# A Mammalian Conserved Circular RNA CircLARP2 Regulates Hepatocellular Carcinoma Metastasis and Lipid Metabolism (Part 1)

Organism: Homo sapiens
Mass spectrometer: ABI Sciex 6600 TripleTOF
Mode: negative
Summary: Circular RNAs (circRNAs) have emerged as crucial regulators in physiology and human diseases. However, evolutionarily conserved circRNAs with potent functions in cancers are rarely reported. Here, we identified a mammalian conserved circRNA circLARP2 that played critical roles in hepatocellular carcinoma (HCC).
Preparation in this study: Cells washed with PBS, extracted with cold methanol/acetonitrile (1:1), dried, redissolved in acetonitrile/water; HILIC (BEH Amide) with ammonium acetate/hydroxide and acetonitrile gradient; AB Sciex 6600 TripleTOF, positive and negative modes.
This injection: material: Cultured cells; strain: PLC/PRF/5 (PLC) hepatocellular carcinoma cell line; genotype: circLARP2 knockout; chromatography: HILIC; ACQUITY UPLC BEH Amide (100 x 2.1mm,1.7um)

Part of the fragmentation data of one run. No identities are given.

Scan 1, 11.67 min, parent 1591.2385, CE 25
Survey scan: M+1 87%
168.0430:8
281.2496:28
282.2526:5
283.2655:7
742.5836:4
743.6103:100
772.5835:12
773.5939:5

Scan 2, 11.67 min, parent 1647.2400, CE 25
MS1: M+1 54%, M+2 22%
255.2338:4
281.2496:100
282.2530:25
283.2654:15
309.2811:22
310.2841:7
772.5898:25
773.5934:26
798.6049:27
799.6092:25

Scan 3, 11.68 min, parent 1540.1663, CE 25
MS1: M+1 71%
112.4667:4
259.2445:5
272.4517:4
279.2356:7
281.2495:100
281.2827:7
303.2341:42
304.2387:6
307.2653:52
331.2679:10
422.5630:5
436.2870:6
726.5457:47
751.5568:14
752.5637:31
844.2845:5
1054.7279:4
1302.5533:5

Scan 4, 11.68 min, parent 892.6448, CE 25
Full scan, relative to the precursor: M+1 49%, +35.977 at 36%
301.9030:8
311.2759:13
355.2661:100
494.3623:15
832.6264:55

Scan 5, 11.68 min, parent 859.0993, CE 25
281.2495:100
282.2529:17
309.2810:40
310.2843:8
798.6046:19
799.6090:16

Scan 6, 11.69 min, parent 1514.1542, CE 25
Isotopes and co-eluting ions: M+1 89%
253.2171:6
255.2330:4
279.2334:16
281.2496:100
307.2655:46
436.2865:5
462.3009:6
700.5316:10
726.5478:60

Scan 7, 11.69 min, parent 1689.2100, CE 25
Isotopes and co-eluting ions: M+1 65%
112.9849:100
281.2508:13
772.5854:8
773.5989:5

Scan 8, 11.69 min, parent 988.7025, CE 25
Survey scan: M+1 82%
88.9647:7
89.0236:11
101.0240:14
120.9508:9
146.9608:40
174.9558:100
179.0555:8
942.6927:18
970.4517:8

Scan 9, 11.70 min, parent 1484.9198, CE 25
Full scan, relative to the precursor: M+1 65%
87.0078:47
279.2341:39
281.2499:100
290.0879:82
395.4104:46
726.5452:62
895.4938:41

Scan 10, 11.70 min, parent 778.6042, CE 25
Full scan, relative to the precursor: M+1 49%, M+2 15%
241.2176:18
255.2338:100
269.2495:36
285.2592:7
303.2339:4
329.2499:80
330.2538:5
466.3334:16
480.3465:6
718.5782:53

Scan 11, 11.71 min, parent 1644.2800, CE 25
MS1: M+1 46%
78.9585:10
168.0432:17
281.2498:21
282.2532:5
283.2663:7
769.6210:10
770.6288:8
772.5893:9
773.5960:7
795.6422:92
796.6457:100

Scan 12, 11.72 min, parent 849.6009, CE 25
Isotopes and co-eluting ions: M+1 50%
115.0861:23
281.2502:100
282.2538:55
303.2358:60
309.2787:31
310.2852:37
471.3925:24
674.2350:25
799.6100:42
